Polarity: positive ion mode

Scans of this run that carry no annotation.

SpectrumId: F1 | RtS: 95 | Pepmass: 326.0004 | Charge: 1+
223.0279, Intensität 1000
241.0387, Intensität 544
247.1189, Intensität 491
302.9834, Intensität 473
320.9944, Intensität 319
205.0174, Intensität 224
134.0474, Intensität 87
274.9050, Intensität 76
298.9349, Intensität 69
226.9149, Intensität 62
121.0650, Intensität 61
//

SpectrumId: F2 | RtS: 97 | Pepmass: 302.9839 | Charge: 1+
223.0277, Intensität 1000
241.0385, Intensität 402
302.9825, Intensität 378
205.0174, Intensität 235
84.9601, Intensität 57
229.2007, Intensität 56
288.9189, Intensität 55
81.9575, Intensität 54
91.8916, Intensität 48
//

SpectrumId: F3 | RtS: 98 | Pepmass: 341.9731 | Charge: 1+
220.9897, Intensität 1000
238.9997, Intensität 577
318.9560, Intensität 365
257.0093, Intensität 71
256.0023, Intensität 70
221.9936, Intensität 59
211.0275, Intensität 58
237.9917, Intensität 53
202.0907, Intensität 51
178.0186, Intensität 51
182.0118, Intensität 48
//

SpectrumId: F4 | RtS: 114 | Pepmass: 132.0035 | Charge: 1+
86.0965, Intensität 1000
122.0192, Intensität 572
72.9374, Intensität 423
113.9636, Intensität 275
99.0032, Intensität 272
90.9477, Intensität 207
97.0079, Intensität 94
125.9610, Intensität 79
108.9583, Intensität 64
88.0231, Intensität 58
107.9504, Intensität 58
88.0042, Intensität 48
69.0702, Intensität 46
71.9295, Intensität 37
//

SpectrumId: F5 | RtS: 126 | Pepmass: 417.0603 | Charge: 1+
236.0234, Intensität 1000
306.0276, Intensität 664
254.0338, Intensität 449
246.0081, Intensität 379
334.0224, Intensität 333
264.0192, Intensität 289
288.0174, Intensität 289
278.0329, Intensität 148
260.0217, Intensität 107
218.0117, Intensität 106
162.9926, Intensität 106
287.9693, Intensität 84
242.1937, Intensität 74
322.7217, Intensität 71
//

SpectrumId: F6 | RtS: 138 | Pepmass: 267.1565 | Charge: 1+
267.1566, Intensität 1000
220.9067, Intensität 185
192.9114, Intensität 62
106.1184, Intensität 50
216.8900, Intensität 50
60.9469, Intensität 37
73.9851, Intensität 35
//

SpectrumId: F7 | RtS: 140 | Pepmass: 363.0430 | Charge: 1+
353.0596, Intensität 1000
363.0436, Intensität 563
335.0476, Intensität 302
208.0396, Intensität 268
226.0499, Intensität 125
317.0375, Intensität 79
354.0619, Intensität 73
180.0446, Intensität 66
186.0527, Intensität 55
198.0546, Intensität 51
84.9597, Intensität 48
231.9938, Intensität 24
289.0958, Intensität 17
187.0565, Intensität 14
//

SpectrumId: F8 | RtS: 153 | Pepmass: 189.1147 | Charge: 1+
167.9771, Intensität 1000
139.9822, Intensität 644
174.0915, Intensität 477
116.9660, Intensität 413
105.9630, Intensität 189
144.0448, Intensität 126
175.0953, Intensität 87
166.9813, Intensität 85
148.0756, Intensität 79
88.9526, Intensität 67
121.9660, Intensität 65
171.1202, Intensität 56
138.9856, Intensität 41
146.0128, Intensität 38
//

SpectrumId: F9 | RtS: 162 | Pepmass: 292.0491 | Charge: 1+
220.0647, Intensität 1000
238.0756, Intensität 244
282.0653, Intensität 125
140.0684, Intensität 78
264.0541, Intensität 71
134.0121, Intensität 62
56.9653, Intensität 61
250.9393, Intensität 57
193.1034, Intensität 48
119.0020, Intensität 44
100.9913, Intensität 44
191.0398, Intensität 42
141.1107, Intensität 40
260.8449, Intensität 40
//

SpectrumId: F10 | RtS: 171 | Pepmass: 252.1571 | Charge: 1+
252.1569, Intensität 1000
174.0554, Intensität 120
210.9513, Intensität 101
146.0605, Intensität 101
228.9137, Intensität 48
59.0497, Intensität 45
84.9599, Intensität 39
228.9612, Intensität 39
218.9299, Intensität 33
200.9186, Intensität 32
175.0582, Intensität 30
147.0644, Intensität 24
//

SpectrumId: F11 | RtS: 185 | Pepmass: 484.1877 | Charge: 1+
397.1186, Intensität 1000
191.0490, Intensität 373
277.0616, Intensität 121
134.9991, Intensität 118
200.9556, Intensität 81
260.1996, Intensität 71
428.1260, Intensität 64
360.6870, Intensität 62
386.9578, Intensität 61
62.9389, Intensität 61
208.8824, Intensität 60
84.0807, Intensität 58
82.0313, Intensität 57
96.9425, Intensität 53
//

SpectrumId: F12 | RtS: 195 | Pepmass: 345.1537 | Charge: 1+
285.1208, Intensität 1000
345.1544, Intensität 644
86.0966, Intensität 120
193.1589, Intensität 98
284.6934, Intensität 70
199.1775, Intensität 66
250.9397, Intensität 62
322.8417, Intensität 59
121.0666, Intensität 55
184.0392, Intensität 54
125.9168, Intensität 53
57.0447, Intensität 47
60.0704, Intensität 46
//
